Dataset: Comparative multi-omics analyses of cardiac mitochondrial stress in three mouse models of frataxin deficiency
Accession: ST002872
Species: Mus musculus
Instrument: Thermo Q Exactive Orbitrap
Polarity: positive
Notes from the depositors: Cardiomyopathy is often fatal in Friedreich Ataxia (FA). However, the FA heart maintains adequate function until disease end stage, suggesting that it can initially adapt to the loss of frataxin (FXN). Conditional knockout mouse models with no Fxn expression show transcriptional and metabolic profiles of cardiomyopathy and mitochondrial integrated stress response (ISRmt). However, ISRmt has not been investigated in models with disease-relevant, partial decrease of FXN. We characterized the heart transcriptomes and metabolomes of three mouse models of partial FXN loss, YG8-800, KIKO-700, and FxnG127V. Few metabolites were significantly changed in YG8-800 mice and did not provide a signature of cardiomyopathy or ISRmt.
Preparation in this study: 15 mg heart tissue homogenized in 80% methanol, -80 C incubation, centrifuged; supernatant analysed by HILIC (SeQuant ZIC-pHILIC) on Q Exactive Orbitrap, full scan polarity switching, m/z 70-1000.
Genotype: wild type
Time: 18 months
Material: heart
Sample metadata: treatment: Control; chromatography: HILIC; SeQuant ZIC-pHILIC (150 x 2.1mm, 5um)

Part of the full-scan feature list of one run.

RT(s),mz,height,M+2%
590,250.159,3.3e4,-
590,759.222,3.1e4,-
591,411.161,1.2e5,-
591,151.096,9.1e4,-
591,128.070,8.9e4,-
592,864.447,1.7e5,-
592,679.338,1.0e5,-
592,416.184,8.2e4,-
592,259.107,7.7e4,-
592,241.227,4.7e4,-
593,520.248,4.1e5,-
593,651.318,4.0e5,-
593,104.107,2.8e5,-
593,184.073,2.6e5,-
593,515.213,1.2e5,-
595,132.058,4.3e5,-
595,132.091,3.9e5,-
595,810.405,1.3e5,-
596,985.030,1.8e5,-
596,87.055,8.0e4,-
597,984.529,3.4e5,-
597,788.426,3.3e5,-
597,929.481,2.0e5,-
597,995.018,1.6e5,-
597,286.131,1.4e5,-
597,417.200,7.0e4,-
597,96.044,5.4e4,-
597,237.083,4.8e4,-
598,852.958,4.3e5,-
598,170.032,3.2e5,-
598,126.055,1.3e5,-
598,84.044,3.7e4,-
599,787.924,2.0e5,-
599,124.058,1.5e5,-
599,128.143,1.4e5,-
601,115.069,4.2e5,-
601,984.028,3.8e5,-
601,214.067,1.1e5,-
602,132.446,2.0e5,-
602,578.416,1.5e5,-
602,128.107,1.0e5,-
603,863.948,1.9e5,-
604,678.336,4.5e5,-
604,249.155,4.3e5,-
604,809.405,3.7e5,-
604,798.413,3.1e5,-
604,132.118,2.7e5,-
604,940.472,1.2e5,-
604,115.063,1.1e5,-
604,732.877,1.0e5,-
605,376.175,3.7e5,-
605,547.268,3.3e5,-
605,177.074,1.4e5,-
605,754.371,1.2e5,-
605,112.050,9.8e4,-
605,605.301,9.2e4,-
605,127.086,7.6e4,-
607,190.130,3.5e5,-
607,201.117,2.2e5,-
607,383.146,1.9e5,-
607,127.032,1.1e5,-
607,276.144,1.0e5,-
607,519.229,9.6e4,-
607,272.017,9.3e4,-
607,86.096,9.2e4,-
607,496.215,8.7e4,-
607,166.051,8.6e4,-
607,125.107,8.2e4,-
608,184.090,3.9e5,-
608,102.055,3.7e5,-
608,74.060,3.0e5,-
608,176.040,2.4e5,-
608,79.029,1.6e5,-
608,184.097,1.4e5,-
608,325.153,1.3e5,-
608,91.052,1.2e5,-
608,177.123,1.1e5,-
608,115.094,8.1e4,-
608,82.048,7.6e4,-
608,290.171,4.5e4,-
608,94.052,4.0e4,-
609,252.077,4.5e5,-
609,287.145,3.9e5,-
609,234.077,3.5e5,-
609,410.142,1.5e5,-
609,213.072,1.3e5,-
609,225.072,8.8e4,-
609,208.075,7.6e4,-
609,112.039,3.1e4,-
610,129.066,2.8e5,-
610,230.186,1.3e5,-
610,301.055,1.2e5,-
610,291.702,8.9e4,-
610,279.073,8.7e4,-
610,102.066,8.6e4,-
610,139.050,6.8e4,-
610,85.027,6.3e4,-
610,304.175,5.4e4,-
610,270.148,2.9e4,-
611,169.985,4.0e5,-
611,157.074,3.7e5,-
611,111.075,1.5e5,-
611,203.114,9.9e4,-
611,404.087,9.6e4,-
611,166.097,9.4e4,-
611,211.012,8.5e4,-
611,426.069,8.1e4,-
611,222.055,7.9e4,-
611,126.066,7.3e4,-
611,169.079,6.6e4,-
611,278.065,6.5e4,-
611,245.080,6.0e4,-
611,367.164,5.5e4,-
611,529.102,3.0e4,-
613,420.014,1.5e5,-
613,85.028,1.4e5,-
613,295.000,9.8e4,-
613,128.070,9.0e4,-
613,213.123,5.8e4,-
613,247.128,5.7e4,-
614,111.055,4.7e5,-
614,130.050,3.6e5,-
614,246.181,2.9e5,-
614,465.098,2.8e5,-
614,269.039,1.8e5,-
614,273.018,1.1e5,-
614,398.020,8.6e4,-
614,507.120,7.3e4,-
614,99.055,7.0e4,-
614,146.165,4.6e4,-
614,360.212,4.2e4,-
614,155.081,4.0e4,-
614,97.076,3.9e4,-
615,128.026,2.4e5,-
615,585.554,6.6e4,-
615,898.089,6.6e4,-
615,101.023,5.3e4,-
615,715.126,5.1e4,-
615,126.103,4.9e4,-
615,531.120,4.1e4,-
615,115.086,4.0e4,-
616,648.063,1.8e5,-
616,144.102,6.8e4,-
616,239.138,6.0e4,-
616,228.053,5.7e4,-
616,389.345,5.7e4,-
616,183.061,5.5e4,-
616,757.080,5.4e4,-
616,210.054,5.1e4,-
616,710.568,5.0e4,-
616,337.099,4.5e4,-
616,142.122,4.4e4,-
616,102.091,4.3e4,-
618,610.085,1.3e5,-
618,108.055,1.1e5,-
618,114.055,6.4e4,-
618,860.112,5.4e4,-
618,344.090,5.4e4,-
618,152.070,5.1e4,-
618,356.077,4.9e4,-
618,141.066,4.8e4,-
618,157.133,4.3e4,-
618,146.980,4.1e4,-
618,198.168,3.6e4,-
618,360.055,3.1e4,-
619,140.010,1.5e5,-
619,144.982,1.3e5,-
619,153.033,1.0e5,-
619,267.171,8.6e4,-
619,389.104,8.0e4,-
619,164.092,6.7e4,-
619,198.123,6.3e4,-
619,248.170,6.0e4,-
619,113.071,5.8e4,-
619,372.072,5.7e4,-
619,186.034,5.7e4,-
619,165.113,5.6e4,-
619,166.086,5.2e4,-
620,235.041,3.0e5,-
620,173.021,1.6e5,-
620,189.123,1.4e5,-
620,735.100,1.0e5,-
620,98.984,6.0e4,-
620,392.287,5.7e4,-
620,227.060,5.7e4,-
620,239.102,5.0e4,-
620,241.227,2.9e4,-
621,485.070,1.8e5,-
621,92.016,1.1e5,-
621,115.095,8.6e4,-
621,322.106,7.1e4,-
621,228.232,7.0e4,-
621,106.086,6.2e4,-
622,170.092,1.5e5,-
622,229.227,1.2e5,-
622,162.076,1.2e5,-
622,885.619,1.0e5,-
623,314.032,1.1e5,-
623,354.284,5.4e4,-
625,830.627,1.7e5,-
625,759.607,1.3e5,-
625,699.097,1.2e5,-
626,149.038,4.1e5,-
626,130.044,4.1e5,-
626,213.142,2.3e5,-
626,189.030,1.9e5,-
626,947.129,1.6e5,-
626,823.113,1.5e5,-
626,884.621,1.3e5,-
626,213.159,5.4e4,-
627,80.964,4.6e5,-
627,768.121,4.5e5,-
627,697.101,4.1e5,-
627,168.045,2.5e5,-
627,130.022,2.3e5,-
627,630.073,2.2e5,-
627,128.012,2.1e5,-
627,948.127,1.9e5,-
627,447.346,1.8e5,-
627,225.123,9.4e4,-
627,956.641,8.3e4,-
627,255.028,7.5e4,-
627,768.622,6.2e4,-
628,505.057,2.4e5,-
628,144.045,1.9e5,-
628,705.614,1.6e5,-
628,380.042,9.6e4,-
628,219.097,8.0e4,-
629,397.123,3.4e5,-
629,110.071,2.4e5,-
629,626.053,6.1e4,-
630,130.039,2.1e5,-
630,230.044,2.1e5,-
630,75.031,7.7e4,-
630,367.149,7.6e4,-
630,71.902,5.7e4,-
632,74.023,1.1e5,-
633,202.122,2.4e5,-
634,158.096,4.5e5,-
634,543.174,4.1e5,-
634,216.063,3.9e5,-
634,129.065,3.5e5,-
634,668.189,2.6e5,-
634,112.039,1.2e5,-
634,85.052,1.1e5,-
635,380.112,4.1e5,-
635,793.202,2.0e5,-
635,174.128,1.6e5,-
635,240.096,1.4e5,-
635,172.152,1.3e5,-
635,144.982,9.4e4,-
635,354.285,9.0e4,-
635,593.414,8.0e4,-
635,122.096,6.6e4,-
636,810.132,2.7e5,-
636,170.092,1.6e5,-
636,358.208,1.2e5,-
636,147.039,1.0e5,-
636,240.053,9.8e4,-
636,775.071,9.6e4,-
636,418.159,9.0e4,-
636,229.067,8.2e4,-
636,258.064,7.4e4,-
636,292.138,7.3e4,-
636,95.024,6.8e4,-
636,137.046,6.3e4,-
638,773.076,2.9e5,-
638,290.134,1.7e5,-
638,230.140,1.5e5,-
638,794.130,1.3e5,-
638,509.103,9.9e4,-
638,565.156,9.8e4,-
638,185.165,9.8e4,-
638,199.180,8.0e4,-
638,294.060,6.2e4,-
639,86.060,3.5e5,-
639,185.032,2.3e5,-
639,544.102,2.0e5,-
639,160.133,1.9e5,-
639,204.134,1.8e5,-
639,419.087,1.8e5,-
639,359.192,1.7e5,-
639,186.123,1.5e5,-
639,274.092,1.3e5,-
639,315.127,1.1e5,-
639,225.054,8.8e4,-
639,328.150,8.0e4,-
639,358.197,7.7e4,-
639,149.060,7.6e4,-
639,294.073,6.9e4,-
639,276.166,6.7e4,-
639,102.066,6.5e4,-
639,255.046,6.3e4,-
639,422.045,6.2e4,-
639,795.057,6.1e4,-
639,241.227,6.0e4,-
639,758.220,4.8e4,-
639,222.055,4.6e4,-
639,327.007,4.5e4,-
640,87.044,3.0e5,-
640,164.128,2.7e5,-
640,194.117,2.4e5,-
640,132.071,1.5e5,-
640,204.123,1.3e5,-
640,310.113,1.2e5,-
640,316.054,8.6e4,-
640,420.014,7.6e4,-
640,152.031,6.7e4,-
640,292.102,6.1e4,-
641,191.040,1.5e5,-
641,132.081,1.4e5,-
641,106.086,1.2e5,-
641,314.112,6.9e4,-
641,215.157,6.5e4,-
641,97.076,5.2e4,-
641,218.042,5.0e4,-
641,207.124,4.1e4,-
641,120.056,4.0e4,-
641,314.084,3.2e4,-
641,316.115,3.2e4,-
641,107.070,3.1e4,-
641,183.061,2.8e4,-
642,201.016,4.1e5,-
642,74.096,2.5e5,-
642,169.986,1.7e5,-
642,132.072,1.6e5,-
642,222.997,1.0e5,-
642,331.111,8.2e4,-
642,116.082,7.8e4,-
642,86.096,7.4e4,-
642,203.114,6.1e4,-
642,211.012,4.7e4,-
642,126.102,4.7e4,-
642,132.085,4.5e4,-
642,186.185,4.2e4,-
642,153.077,3.5e4,-
642,126.074,3.1e4,-
644,367.121,4.0e5,-
644,154.134,1.1e5,-
644,183.086,1.0e5,-
644,132.083,9.9e4,-
644,329.193,8.6e4,-
644,190.025,8.3e4,-
644,345.139,6.2e4,-
644,258.075,5.5e4,-
644,167.092,5.4e4,-
644,189.030,4.8e4,-
644,508.104,4.1e4,-
644,112.076,3.8e4,-
644,231.134,3.3e4,-
644,172.170,3.0e4,-
645,198.123,4.1e5,-
645,155.042,2.3e5,-
645,387.198,1.8e5,-
645,343.164,9.6e4,-
645,315.239,9.5e4,-
645,460.087,9.1e4,-
645,177.024,8.4e4,-
645,914.144,6.5e4,-
645,596.076,5.2e4,-
645,213.123,5.1e4,-
645,225.072,4.8e4,-
645,318.129,4.8e4,-
645,288.105,4.3e4,-
645,936.127,4.2e4,-
645,134.071,3.9e4,-
645,299.135,3.5e4,-
645,189.087,3.2e4,-
645,245.107,3.1e4,-
645,109.076,3.0e4,-
645,164.136,2.8e4,-
645,152.082,2.7e4,-
645,96.064,2.7e4,-
645,224.128,2.5e4,-
646,246.156,2.8e5,-
646,789.129,2.6e5,-
646,349.117,2.5e5,-
646,273.108,2.3e5,-
646,811.109,1.5e5,-
646,73.788,1.5e5,-
646,333.176,9.0e4,-
646,362.165,6.1e4,-
646,108.056,5.7e4,-
646,166.050,5.6e4,-
646,166.086,4.7e4,-
646,160.097,4.5e4,-
646,150.055,3.3e4,-
647,258.110,4.1e5,-
647,382.171,1.8e5,-
647,186.087,1.1e5,-
647,344.148,1.0e5,-
647,270.148,9.6e4,-
647,133.055,8.0e4,-
647,291.154,7.0e4,-
647,831.152,5.9e4,-
647,225.087,5.7e4,-
647,115.050,5.1e4,-
647,100.039,4.9e4,-
647,367.164,3.7e4,-
647,191.110,3.3e4,-
